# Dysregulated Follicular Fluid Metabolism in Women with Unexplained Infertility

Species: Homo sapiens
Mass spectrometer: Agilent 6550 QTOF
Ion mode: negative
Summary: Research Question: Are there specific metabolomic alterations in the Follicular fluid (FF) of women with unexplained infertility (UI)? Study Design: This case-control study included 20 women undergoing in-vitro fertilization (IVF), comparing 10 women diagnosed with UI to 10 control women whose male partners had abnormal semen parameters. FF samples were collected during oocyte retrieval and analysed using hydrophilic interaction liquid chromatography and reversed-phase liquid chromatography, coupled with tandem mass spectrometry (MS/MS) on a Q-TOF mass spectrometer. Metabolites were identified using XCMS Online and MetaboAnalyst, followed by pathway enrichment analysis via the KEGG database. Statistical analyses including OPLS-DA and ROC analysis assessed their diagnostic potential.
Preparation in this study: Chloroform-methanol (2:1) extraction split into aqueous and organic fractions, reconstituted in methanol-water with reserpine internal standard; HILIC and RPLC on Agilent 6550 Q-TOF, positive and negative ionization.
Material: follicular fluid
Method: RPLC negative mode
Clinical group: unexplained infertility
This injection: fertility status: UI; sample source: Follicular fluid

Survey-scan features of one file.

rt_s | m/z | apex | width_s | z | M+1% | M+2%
1003 | 390.9908 | 1.3e4 | 26 | - | - | -
1003 | 248.9882 | 1.3e4 | 26 | - | - | -
1003 | 220.9809 | 1.3e4 | 26 | - | - | -
1003 | 322.9909 | 1.3e4 | 26 | - | - | -
1003 | 386.9892 | 1.2e4 | 27 | - | - | -
1003 | 400.9930 | 1.2e4 | 26 | - | - | -
1003 | 380.9897 | 1.2e4 | 22 | - | - | -
1003 | 196.9817 | 1.2e4 | 21 | - | - | -
1003 | 422.9956 | 1.2e4 | 22 | - | - | -
1003 | 264.9875 | 1.2e4 | 252 | - | - | -
1003 | 278.9839 | 1.2e4 | 40 | - | - | -
1003 | 450.9940 | 1.2e4 | 22 | - | - | -
1003 | 408.9885 | 1.2e4 | 26 | - | - | -
1003 | 440.9906 | 1.1e4 | 26 | - | - | -
1003 | 376.9866 | 1.1e4 | 22 | - | - | -
1003 | 398.9904 | 1.1e4 | 22 | - | - | -
1003 | 162.9958 | 1.1e4 | 97 | - | - | -
1003 | 372.9947 | 1.1e4 | 192 | - | - | -
1003 | 406.9909 | 1.1e4 | 33 | - | - | -
1003 | 282.9775 | 1.1e4 | 45 | - | - | -
1003 | 306.9910 | 1.1e4 | 26 | - | - | -
1003 | 302.9861 | 1.1e4 | 153 | - | - | -
1003 | 326.9897 | 1.1e4 | 130 | - | - | -
1003 | 404.9932 | 1.1e4 | 22 | - | - | -
1003 | 436.9909 | 1.1e4 | 13 | - | - | -
1003 | 293.1737 | 1.1e4 | 17 | - | - | -
1003 | 154.9892 | 1.1e4 | 26 | - | - | -
1003 | 350.9918 | 1.1e4 | 26 | - | - | -
1003 | 432.9943 | 1.1e4 | 22 | - | - | -
1003 | 240.9868 | 1.0e4 | 26 | - | - | -
1003 | 330.9869 | 1.0e4 | 26 | - | - | -
1003 | 416.9893 | 1.0e4 | 17 | - | - | -
1003 | 270.9814 | 1.0e4 | 45 | - | - | -
1003 | 348.9895 | 1.0e4 | 31 | - | - | -
1003 | 382.9945 | 1.0e4 | 26 | - | - | -
1003 | 456.9948 | 1.0e4 | 136 | - | - | -
1003 | 504.9963 | 1.0e4 | 22 | - | - | -
1003 | 208.9810 | 1.0e4 | 35 | - | - | -
1003 | 430.9938 | 1.0e4 | 117 | - | - | -
1003 | 472.9941 | 1.0e4 | 22 | - | - | -
1003 | 392.9910 | 1.0e4 | 234 | - | - | -
1003 | 224.9918 | 1.0e4 | 36 | - | - | -
1003 | 454.9966 | 1.0e4 | 159 | - | - | -
1003 | 490.9915 | 9.9e3 | 22 | - | - | -
1003 | 468.9964 | 9.9e3 | 140 | - | - | -
1003 | 338.9939 | 9.9e3 | 31 | - | - | -
1003 | 282.9956 | 9.9e3 | 35 | - | - | -
1003 | 500.9950 | 9.9e3 | 22 | - | - | -
1003 | 362.9935 | 9.8e3 | 31 | - | - | -
1003 | 438.9950 | 9.8e3 | 174 | - | - | -
1003 | 226.9911 | 9.6e3 | 26 | - | - | -
1003 | 344.9880 | 9.6e3 | 22 | - | - | -
1003 | 360.9914 | 9.4e3 | 178 | - | - | -
1003 | 334.9905 | 9.4e3 | 217 | - | - | -
1003 | 458.9907 | 9.4e3 | 22 | - | - | -
1003 | 378.9910 | 9.4e3 | 248 | - | - | -
1003 | 532.9977 | 9.3e3 | 33 | - | - | -
1003 | 482.9975 | 9.3e3 | 112 | - | - | -
1003 | 554.9973 | 9.2e3 | 22 | - | - | -
1003 | 142.9892 | 9.2e3 | 26 | - | - | -
1003 | 474.9948 | 9.2e3 | 146 | - | - | -
1003 | 394.9943 | 9.2e3 | 261 | - | - | -
1003 | 178.9895 | 9.2e3 | 26 | - | - | -
1003 | 332.9911 | 9.2e3 | 111 | - | - | -
1003 | 522.9945 | 9.1e3 | 22 | - | - | -
1003 | 414.9946 | 9.1e3 | 178 | - | - | -
1003 | 294.9844 | 9.1e3 | 26 | - | - | -
1003 | 448.9958 | 9.0e3 | 217 | - | - | -
1003 | 512.9982 | 9.0e3 | 169 | - | - | -
1003 | 262.9907 | 9.0e3 | 41 | - | - | -
1003 | 396.9926 | 9.0e3 | 229 | - | - | -
1003 | 583.0007 | 9.0e3 | 22 | - | - | -
1003 | 462.9965 | 9.0e3 | 169 | - | - | -
1003 | 384.9925 | 8.9e3 | 181 | - | - | -
1003 | 424.9908 | 8.9e3 | 22 | - | - | -
1003 | 442.9941 | 8.9e3 | 178 | - | - | -
1003 | 858.6619 | 8.8e3 | 111 | 1 | 53 | -
1003 | 388.9941 | 8.8e3 | 198 | - | - | -
1003 | 412.9951 | 8.8e3 | 256 | - | - | -
1003 | 272.9929 | 8.8e3 | 139 | - | - | -
1003 | 619.0024 | 8.6e3 | 22 | - | - | -
1003 | 600.9989 | 8.6e3 | 22 | - | - | -
1003 | 291.0003 | 8.6e3 | 130 | - | - | -
1003 | 464.9950 | 8.5e3 | 22 | - | - | -
1003 | 434.9933 | 8.5e3 | 248 | - | - | -
1003 | 604.9974 | 8.5e3 | 22 | - | - | -
1003 | 530.9980 | 8.5e3 | 184 | - | - | -
1003 | 550.9986 | 8.4e3 | 22 | - | - | -
1003 | 480.9960 | 8.4e3 | 144 | - | - | -
1003 | 312.9905 | 8.4e3 | 30 | - | - | -
1003 | 274.9895 | 8.4e3 | 26 | - | - | -
1003 | 420.9963 | 8.4e3 | 159 | - | - | -
1003 | 518.9964 | 8.4e3 | 22 | - | - | -
1003 | 346.9919 | 8.4e3 | 163 | - | - | -
1003 | 536.9974 | 8.4e3 | 22 | - | - | -
1003 | 637.0015 | 8.4e3 | 112 | - | - | -
1003 | 540.9942 | 8.4e3 | 18 | - | - | -
1003 | 314.9882 | 8.4e3 | 265 | - | - | -
1003 | 587.0007 | 8.3e3 | 189 | - | - | -
1003 | 310.9906 | 8.3e3 | 163 | - | - | -
1003 | 284.9917 | 8.2e3 | 207 | - | - | -
1003 | 524.9978 | 8.2e3 | 224 | - | - | -
1003 | 252.9881 | 8.2e3 | 217 | - | - | -
1003 | 410.9932 | 8.1e3 | 252 | - | - | -
1003 | 486.9985 | 8.1e3 | 256 | - | - | -
1003 | 370.9933 | 8.1e3 | 249 | - | - | -
1003 | 186.9942 | 8.1e3 | 176 | - | - | -
1003 | 484.9962 | 8.0e3 | 245 | - | - | -
1003 | 444.9968 | 8.0e3 | 249 | - | - | -
1003 | 428.9945 | 7.9e3 | 257 | - | - | -
1003 | 572.9987 | 7.9e3 | 155 | - | - | -
1003 | 669.0049 | 7.9e3 | 150 | - | - | -
1003 | 566.9989 | 7.9e3 | 204 | - | - | -
1003 | 563.0004 | 7.9e3 | 208 | - | - | -
1003 | 470.9962 | 7.9e3 | 238 | - | - | -
1003 | 488.9903 | 7.8e3 | 13 | - | - | -
1003 | 547.0007 | 7.8e3 | 249 | - | - | -
1003 | 515.0007 | 7.8e3 | 253 | - | - | -
1003 | 569.0015 | 7.8e3 | 257 | - | - | -
1003 | 466.9956 | 7.7e3 | 252 | - | - | -
1003 | 510.9979 | 7.7e3 | 253 | - | - | -
1003 | 364.9926 | 7.6e3 | 211 | - | - | -
1003 | 452.9946 | 7.6e3 | 252 | - | - | -
1003 | 446.9958 | 7.6e3 | 237 | - | - | -
1003 | 402.9935 | 7.6e3 | 252 | - | - | -
1003 | 494.9991 | 7.6e3 | 261 | - | - | -
1003 | 647.0054 | 7.6e3 | 208 | - | - | -
1003 | 595.0024 | 7.6e3 | 184 | - | - | -
1003 | 615.0035 | 7.5e3 | 169 | - | - | -
1003 | 597.0029 | 7.5e3 | 249 | - | - | -
1003 | 528.9985 | 7.5e3 | 249 | - | - | -
1003 | 260.9911 | 7.5e3 | 178 | - | - | -
1003 | 861.5364 | 7.5e3 | 17 | - | - | -
1003 | 508.9967 | 7.5e3 | 252 | - | - | -
1003 | 296.9923 | 7.4e3 | 266 | - | - | -
1003 | 548.9989 | 7.3e3 | 249 | - | - | -
1003 | 460.9961 | 7.3e3 | 261 | - | - | -
1003 | 492.9963 | 7.2e3 | 245 | - | - | -
1003 | 478.9963 | 7.2e3 | 178 | - | - | -
1003 | 320.9872 | 7.2e3 | 84 | - | - | -
1003 | 214.9903 | 7.2e3 | 248 | - | - | -
1003 | 498.9974 | 7.2e3 | 256 | - | - | -
1003 | 506.9973 | 7.1e3 | 257 | - | - | -
1003 | 545.0018 | 7.1e3 | 249 | - | - | -
1003 | 733.0069 | 7.1e3 | 22 | - | - | -
1003 | 687.0041 | 7.1e3 | 189 | - | - | -
1003 | 651.0064 | 7.1e3 | 253 | - | - | -
1003 | 581.0009 | 7.1e3 | 257 | - | - | -
1003 | 719.0055 | 7.1e3 | 178 | - | - | -
1003 | 629.0048 | 7.0e3 | 245 | - | - | -
1003 | 542.9992 | 7.0e3 | 253 | - | - | -
1003 | 244.9969 | 6.9e3 | 182 | - | - | -
1003 | 649.0028 | 6.9e3 | 165 | - | - | -
1003 | 701.0066 | 6.9e3 | 253 | - | - | -
1003 | 426.9898 | 6.9e3 | 21 | - | - | -
1003 | 534.9991 | 6.9e3 | 249 | - | - | -
1003 | 697.0068 | 6.9e3 | 245 | - | - | -
1003 | 516.9982 | 6.8e3 | 253 | - | - | -
1003 | 571.0017 | 6.8e3 | 262 | - | - | -
1003 | 552.9963 | 6.8e3 | 22 | - | - | -
1003 | 561.0012 | 6.8e3 | 256 | - | - | -
1003 | 611.0042 | 6.7e3 | 245 | - | - | -
1003 | 675.0052 | 6.7e3 | 249 | - | - | -
1003 | 182.9847 | 6.7e3 | 139 | - | - | -
1003 | 585.0013 | 6.7e3 | 249 | - | - | -
1003 | 655.0032 | 6.7e3 | 224 | - | - | -
1003 | 565.0015 | 6.7e3 | 261 | - | - | -
1003 | 633.0047 | 6.7e3 | 208 | - | - | -
1003 | 502.9972 | 6.7e3 | 253 | - | - | -
1003 | 665.0025 | 6.7e3 | 27 | - | - | -
1003 | 645.0043 | 6.7e3 | 234 | - | - | -
1003 | 579.0021 | 6.7e3 | 253 | - | - | -
1003 | 679.0051 | 6.7e3 | 249 | - | - | -
1003 | 683.0069 | 6.6e3 | 253 | - | - | -
1003 | 609.0040 | 6.6e3 | 253 | - | - | -
1003 | 577.0021 | 6.6e3 | 253 | - | - | -
1003 | 599.0012 | 6.6e3 | 245 | - | - | -
1003 | 751.0064 | 6.6e3 | 22 | - | - | -
1003 | 631.0030 | 6.6e3 | 257 | - | - | -
1003 | 575.0014 | 6.6e3 | 253 | - | - | -
1003 | 623.0024 | 6.6e3 | 257 | - | - | -
1003 | 140.9924 | 6.6e3 | 131 | - | - | -
1003 | 613.0032 | 6.5e3 | 262 | - | - | -
1003 | 166.9897 | 6.5e3 | 192 | - | - | -
1003 | 625.0025 | 6.5e3 | 257 | - | - | -
1003 | 727.0084 | 6.5e3 | 238 | - | - | -
1003 | 643.0043 | 6.5e3 | 257 | - | - | -
1003 | 589.0020 | 6.5e3 | 262 | - | - | -
1003 | 476.9984 | 6.5e3 | 261 | - | - | -
1003 | 677.0062 | 6.4e3 | 249 | - | - | -
1003 | 557.0002 | 6.4e3 | 257 | - | - | -
1003 | 681.0043 | 6.4e3 | 253 | - | - | -
1003 | 801.0107 | 6.4e3 | 174 | - | - | -
1003 | 617.0022 | 6.4e3 | 257 | - | - | -
1003 | 711.0074 | 6.3e3 | 249 | - | - | -
1003 | 603.0022 | 6.3e3 | 262 | - | - | -
1003 | 520.9989 | 6.3e3 | 262 | - | - | -
1003 | 715.0079 | 6.2e3 | 245 | - | - | -
1003 | 695.0062 | 6.2e3 | 262 | - | - | -
1003 | 663.0041 | 6.2e3 | 257 | - | - | -
